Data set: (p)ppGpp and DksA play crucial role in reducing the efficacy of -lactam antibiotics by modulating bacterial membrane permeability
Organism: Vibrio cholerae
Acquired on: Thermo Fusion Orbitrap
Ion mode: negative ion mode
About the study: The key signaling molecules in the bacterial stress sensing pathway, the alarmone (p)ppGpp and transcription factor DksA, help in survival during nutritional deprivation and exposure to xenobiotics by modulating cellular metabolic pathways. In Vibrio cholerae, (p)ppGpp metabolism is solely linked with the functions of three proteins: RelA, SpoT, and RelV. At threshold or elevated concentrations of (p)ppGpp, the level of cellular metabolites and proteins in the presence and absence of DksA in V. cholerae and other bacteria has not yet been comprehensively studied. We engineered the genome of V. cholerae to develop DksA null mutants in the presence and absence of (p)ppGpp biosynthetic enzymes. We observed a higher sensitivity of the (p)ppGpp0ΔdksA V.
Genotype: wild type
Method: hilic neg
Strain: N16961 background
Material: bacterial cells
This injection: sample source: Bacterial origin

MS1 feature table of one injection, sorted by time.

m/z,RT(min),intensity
83.025,14.96,4.6e4
129.056,15.02,4.3e4
148.061,15.05,7.9e3
112.999,15.08,7.0e3
153.030,15.11,7.5e3
396.980,15.11,5.6e3
490.774,15.11,5.5e3
352.997,15.11,5.0e3
129.056,15.14,4.6e4
169.087,15.14,7.2e3
134.894,15.20,3.7e4
191.108,15.20,5.1e3
220.147,15.23,2.6e4
116.972,15.26,5.3e4
98.967,15.26,4.5e4
159.103,15.26,9.0e3
129.056,15.29,4.7e4
134.894,15.32,4.0e4
116.972,15.37,4.6e4
296.901,15.37,1.2e4
144.075,15.37,5.2e3
624.746,15.40,6.3e3
114.056,15.40,5.3e3
378.865,15.43,5.5e3
126.019,15.49,5.0e3
234.976,15.52,1.5e4
418.724,15.52,5.1e3
98.967,15.55,4.8e4
130.059,15.55,5.1e3
388.913,15.61,6.4e3
110.899,15.64,4.0e4
412.957,15.64,8.1e3
151.051,15.64,5.7e3
120.928,15.64,5.6e3
134.047,15.72,4.1e4
172.958,15.72,2.7e4
420.779,15.72,5.4e3
134.894,15.75,3.9e4
126.019,15.75,5.2e3
240.798,15.78,5.1e3
378.904,15.78,5.0e3
137.035,15.81,1.6e4
132.982,15.87,8.7e3
444.823,15.87,7.2e3
129.056,15.90,4.8e4
116.972,15.90,4.8e4
163.040,15.90,6.4e3
215.010,15.90,5.9e3
272.970,15.90,5.1e3
156.067,15.90,5.0e3
286.890,15.93,2.1e4
408.912,15.93,1.4e4
482.844,15.93,1.0e4
141.056,15.93,8.5e3
157.994,15.96,4.8e4
98.025,15.99,4.7e4
87.009,15.99,2.1e4
180.088,16.02,6.2e3
158.090,16.02,5.9e3
134.047,16.05,4.4e4
218.006,16.05,1.1e4
187.098,16.05,7.3e3
176.981,16.07,6.5e3
129.056,16.10,5.1e4
116.972,16.10,4.9e4
134.894,16.10,3.9e4
254.968,16.10,1.9e4
123.028,16.13,5.5e3
115.051,16.13,5.2e3
171.103,16.16,4.3e4
492.855,16.16,5.1e3
98.967,16.19,4.5e4
127.001,16.19,3.3e4
129.019,16.25,6.0e3
115.040,16.28,5.3e4
143.071,16.31,4.4e4
173.082,16.31,5.1e3
144.075,16.40,5.4e3
133.950,16.43,5.5e3
199.134,16.49,1.1e4
129.056,16.58,5.5e4
134.047,16.58,4.0e4
174.992,16.58,3.6e4
171.066,16.58,7.7e3
172.106,16.61,6.4e3
177.092,16.61,5.3e3
98.025,16.63,4.3e4
194.956,16.63,7.1e3
417.322,16.66,5.0e3
384.867,16.69,1.7e4
522.779,16.69,5.0e3
157.087,16.75,3.5e4
127.001,16.81,3.5e4
134.894,16.84,4.1e4
326.111,16.87,5.2e3
83.025,16.90,3.6e4
85.004,16.90,1.4e4
330.898,16.90,5.4e3
220.147,16.93,4.1e4
310.935,16.93,2.4e4
311.169,16.93,1.8e4
297.153,16.93,1.4e4
96.009,16.93,1.0e4
136.923,16.93,4.9e3
328.901,16.96,1.0e4
116.972,16.99,5.3e4
98.025,16.99,4.9e4
98.967,16.99,4.5e4
215.033,16.99,5.2e3
202.987,17.02,1.4e4
157.051,17.02,5.2e3
622.750,17.02,5.0e3
129.056,17.05,4.9e4
396.980,17.05,5.2e3
352.945,17.13,8.9e3
127.001,17.16,3.2e4
98.967,17.19,4.7e4
143.071,17.19,4.6e4
129.056,17.19,4.4e4
134.894,17.19,3.7e4
111.009,17.19,5.6e3
566.770,17.19,5.0e3
122.025,17.22,5.5e4
157.087,17.22,4.1e4
147.030,17.22,5.1e3
320.804,17.22,4.9e3
116.972,17.25,4.6e4
240.798,17.25,5.4e3
408.771,17.25,4.9e3
312.927,17.28,6.3e3
518.699,17.28,5.9e3
98.967,17.31,4.3e4
129.056,17.34,4.8e4
130.051,17.37,7.1e3
92.975,17.37,5.5e3
134.047,17.43,4.1e4
110.025,17.43,9.1e3
155.071,17.52,8.0e3
150.948,17.58,5.1e3
400.758,17.58,5.1e3
506.805,17.58,5.0e3
129.056,17.64,4.9e4
221.150,17.67,7.0e3
120.928,17.67,5.5e3
126.031,17.67,4.9e3
117.019,17.72,2.1e4
98.025,17.75,4.6e4
127.001,17.81,3.5e4
116.972,17.84,5.2e4
110.899,17.87,4.2e4
664.765,17.87,4.9e3
192.959,17.90,1.7e4
88.004,17.90,7.9e3
116.043,17.90,5.0e3
510.934,17.93,5.8e3
157.051,17.95,5.4e3
98.025,18.01,5.3e4
378.865,18.01,6.3e3
129.056,18.04,4.9e4
127.001,18.04,3.6e4
83.025,18.04,3.5e4
173.118,18.04,6.0e3
176.936,18.04,6.0e3
90.019,18.04,5.7e3
111.045,18.12,5.7e3
246.872,18.12,5.5e3
157.087,18.15,4.0e4
123.009,18.15,7.2e3
98.967,18.18,4.4e4
89.996,18.18,5.2e3
468.868,18.18,5.1e3
98.025,18.21,4.7e4
114.019,18.21,2.2e4
116.035,18.21,1.7e4
183.103,18.21,6.3e3
314.980,18.24,1.2e4
116.972,18.27,4.9e4
290.936,18.30,5.6e3
158.912,18.33,1.8e4
72.993,18.36,2.3e4
74.025,18.36,1.3e4
123.028,18.36,5.0e3
127.001,18.39,3.1e4
132.030,18.39,7.3e3
112.004,18.39,7.1e3
129.056,18.45,4.4e4
116.972,18.45,4.4e4
134.894,18.48,3.9e4
145.087,18.48,1.3e4
127.040,18.48,7.4e3
484.842,18.51,5.2e3
201.026,18.54,4.8e4
99.009,18.57,8.7e3
103.040,18.65,1.0e4
410.910,18.65,5.0e3
240.916,18.71,8.6e3
80.917,18.71,5.9e3
330.898,18.71,5.2e3
230.924,18.74,8.5e3
372.831,18.74,5.8e3
134.894,18.77,4.0e4
117.056,18.77,1.2e4
116.972,18.80,4.8e4
128.035,18.80,1.7e4
124.040,18.80,1.3e4
113.024,18.80,1.2e4
108.902,18.83,5.5e4
98.967,18.86,4.7e4
144.066,18.89,6.2e3
143.071,18.92,4.7e4
185.118,18.92,1.9e4
143.978,18.92,6.0e3
157.087,18.95,4.3e4
312.933,18.95,7.7e3
296.919,18.95,5.3e3
129.056,18.98,5.5e4
115.040,18.98,5.4e4
105.019,18.98,3.6e4
98.025,19.01,4.7e4
91.004,19.01,1.4e4
534.848,19.01,5.1e3
116.972,19.04,4.6e4
103.003,19.04,9.2e3
134.944,19.04,6.4e3
211.134,19.04,5.9e3
110.899,19.07,3.2e4
137.024,19.07,9.5e3
544.722,19.07,5.3e3
120.928,19.07,5.2e3
362.820,19.10,1.2e4
185.082,19.10,7.1e3
134.894,19.13,4.3e4
158.082,19.13,5.2e3
446.764,19.13,5.1e3
151.061,19.16,8.4e3
435.270,19.16,5.3e3
264.961,19.22,1.5e4
102.019,19.25,1.5e4
100.004,19.25,1.3e4
136.991,19.25,7.0e3
116.972,19.27,4.6e4
158.912,19.27,3.0e4
362.938,19.27,8.5e3
127.076,19.30,6.3e3
140.035,19.30,5.9e3
270.208,19.30,5.3e3
126.019,19.30,5.3e3
129.056,19.33,4.5e4
229.002,19.33,9.5e3
154.947,19.33,6.7e3
98.025,19.36,4.6e4
220.147,19.36,3.6e4
172.958,19.36,3.4e4
160.911,19.36,2.7e4
141.030,19.36,6.1e3
125.035,19.39,1.7e4
309.175,19.39,1.1e4
421.227,19.39,6.9e3
72.009,19.39,6.8e3
228.008,19.39,6.2e3
269.212,19.42,2.1e4
167.877,19.42,2.0e4
297.244,19.42,1.9e4
409.146,19.42,1.7e4
86.025,19.42,1.5e4
129.030,19.42,9.9e3
156.001,19.42,9.8e3
212.989,19.42,9.4e3
323.169,19.42,8.2e3
93.009,19.42,8.0e3
99.020,19.42,7.6e3
395.130,19.42,7.0e3
385.101,19.42,6.7e3
184.994,19.42,5.7e3
143.046,19.42,5.4e3
127.051,19.42,5.0e3
208.994,19.42,5.0e3
115.040,19.45,4.6e4
241.217,19.45,3.1e4
293.180,19.45,2.5e4
169.877,19.45,1.9e4
113.035,19.45,1.7e4
423.162,19.45,1.3e4
136.051,19.45,1.3e4
337.206,19.45,7.9e3
164.046,19.45,6.8e3
155.046,19.45,6.5e3
138.031,19.45,6.0e3
94.030,19.45,5.5e3
324.982,19.45,5.4e3
117.929,19.45,5.4e3
269.249,19.48,4.5e4
84.009,19.48,2.3e4
267.233,19.48,1.3e4
122.036,19.48,1.1e4
152.046,19.48,9.3e3
123.020,19.48,7.6e3
222.968,19.51,1.7e4
97.041,19.51,1.7e4
107.025,19.51,1.2e4
299.259,19.51,1.0e4
271.228,19.51,8.9e3
171.068,19.51,8.6e3
460.915,19.51,8.4e3
166.062,19.51,5.6e3
309.280,19.51,5.4e3
234.150,19.54,3.7e4
352.213,19.54,3.4e4
311.296,19.54,1.2e4
228.005,19.54,1.2e4
134.036,19.54,1.0e4
221.155,19.54,7.8e3
232.979,19.54,7.1e3
151.051,19.54,5.5e3
115.051,19.54,5.4e3
383.317,19.54,5.1e3
434.755,19.54,5.0e3
129.056,19.57,4.3e4
220.971,19.57,4.2e4
328.169,19.57,2.4e4
337.311,19.57,1.1e4
244.961,19.57,1.0e4
330.166,19.57,9.3e3
202.960,19.57,9.1e3
121.041,19.57,7.8e3
124.051,19.57,7.4e3
666.060,19.57,6.9e3
119.025,19.57,6.9e3
140.046,19.57,6.6e3
662.767,19.57,6.4e3
235.121,19.57,6.0e3
109.041,19.60,4.2e4
92.025,19.60,1.3e4
171.068,19.60,1.3e4
157.052,19.60,1.2e4
148.051,19.60,1.2e4
142.051,19.60,9.6e3
82.030,19.60,9.4e3
178.062,19.60,8.5e3
132.900,19.60,6.7e3
292.192,19.60,5.7e3
224.166,19.63,2.4e4
467.244,19.63,2.0e4
167.983,19.63,1.6e4
95.025,19.63,1.6e4
118.041,19.63,1.3e4
108.020,19.63,1.0e4
120.057,19.63,9.9e3
206.155,19.63,8.6e3
106.041,19.66,5.3e4
172.063,19.66,1.3e4
148.026,19.66,1.0e4
414.359,19.66,9.2e3
123.056,19.66,7.8e3
87.020,19.66,7.4e3
338.893,19.66,6.9e3
144.045,19.66,5.1e3
179.038,19.69,3.9e4
91.030,19.69,2.4e4
196.994,19.69,1.6e4
406.949,19.69,1.3e4
382.886,19.69,1.2e4
164.021,19.69,1.1e4
139.051,19.69,6.7e3
404.952,19.69,6.2e3
374.986,19.69,5.8e3
384.883,19.69,5.4e3
114.936,19.69,5.3e3
378.892,19.69,5.1e3
89.024,19.72,4.3e4
123.902,19.72,2.0e4
130.041,19.72,8.9e3
125.900,19.72,8.6e3
105.046,19.72,7.4e3
409.312,19.72,6.8e3
125.899,19.72,6.2e3
535.343,19.72,5.5e3
344.931,19.72,5.1e3
459.327,19.75,2.1e4
436.871,19.75,7.0e3
144.057,19.75,5.4e3
251.148,19.75,5.3e3
420.965,19.75,5.0e3
350.870,19.78,1.4e4
135.895,19.78,1.3e4
157.052,19.78,1.0e4
194.906,19.78,8.8e3
378.886,19.78,5.2e3
132.057,19.81,1.2e4
180.840,19.81,8.0e3
519.348,19.81,7.5e3
566.770,19.81,5.3e3
460.797,19.84,6.9e3
688.493,19.84,6.2e3
534.848,19.84,5.9e3
111.045,19.84,4.9e3
189.089,19.87,6.2e3
588.751,19.87,5.9e3
492.772,19.87,5.4e3
310.851,19.90,1.5e4
